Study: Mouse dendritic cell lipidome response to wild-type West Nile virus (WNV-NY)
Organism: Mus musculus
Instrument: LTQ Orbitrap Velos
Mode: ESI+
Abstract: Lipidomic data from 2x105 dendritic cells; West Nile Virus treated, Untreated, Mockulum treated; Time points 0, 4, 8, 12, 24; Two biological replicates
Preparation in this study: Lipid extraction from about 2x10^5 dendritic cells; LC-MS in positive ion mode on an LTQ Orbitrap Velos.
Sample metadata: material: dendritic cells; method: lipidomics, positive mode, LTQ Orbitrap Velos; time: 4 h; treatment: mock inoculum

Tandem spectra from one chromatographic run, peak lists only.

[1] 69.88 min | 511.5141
97.1021   90%
127.9197   49%
174.0571   46%
223.0549   93%
349.2986   55%
385.3333   56%
392.1399   46%
439.3862   51%
442.8546   45%
455.1340   100%

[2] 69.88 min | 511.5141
439.5140   21%
455.2693   3%
493.5804   100%
494.5576   8%

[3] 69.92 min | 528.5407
120.1288   53%
166.8949   50%
181.1717   51%
235.1846   53%
240.7983   47%
298.9164   100%
470.6652   44%
510.5146   94%

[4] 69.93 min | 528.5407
387.3613   8%
417.5009   11%
420.5139   11%
443.7219   9%
446.3169   11%
492.3953   10%
493.5459   17%
510.5833   81%
511.5729   100%
519.6046   15%

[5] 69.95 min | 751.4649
176.0488   4%
190.0647   18%
206.0598   18%
239.0494   3%
326.1917   4%
402.1271   8%
458.1904   9%
614.4396   20%
617.4498   3%
751.4651   100%

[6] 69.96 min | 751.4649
190.0445   16%
294.2474   16%
411.2758   13%
458.2213   14%
545.3337   16%
558.4230   10%
614.4886   54%
617.4965   63%
733.6814   14%
751.4545   100%

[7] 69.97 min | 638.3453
283.2661   3%
337.0253   4%
393.0904   9%
394.0939   8%
470.1274   3%
525.1862   9%
526.1886   28%
581.2485   13%
582.2518   100%
620.6432   2%

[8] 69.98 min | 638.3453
311.3440   1%
525.2582   1%
526.2549   3%
565.7540   1%
581.3434   18%
582.3406   100%
583.4143   3%
619.6478   2%
620.8784   9%
621.5010   10%

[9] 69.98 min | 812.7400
184.0630   69%
399.2796   20%
423.4117   28%
427.3529   31%
451.5211   17%
735.6553   29%
770.6239   23%
777.8871   17%
794.6040   39%
795.6898   100%

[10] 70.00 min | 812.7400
184.0971   70%
423.4732   32%
427.4148   38%
451.5030   36%
479.5863   24%
735.6426   36%
770.6196   49%
777.7795   57%
794.7728   44%
795.8158   100%

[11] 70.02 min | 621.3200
271.2086   15%
279.1174   14%
310.3138   15%
327.3404   18%
335.1805   18%
338.3453   14%
355.3721   16%
509.1904   32%
565.2545   9%
621.3167   100%

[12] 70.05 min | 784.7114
184.0042   61%
343.1973   21%
479.5615   24%
483.4654   22%
511.4820   23%
728.7483   18%
749.8125   25%
752.5723   22%
766.8112   79%
767.7845   100%
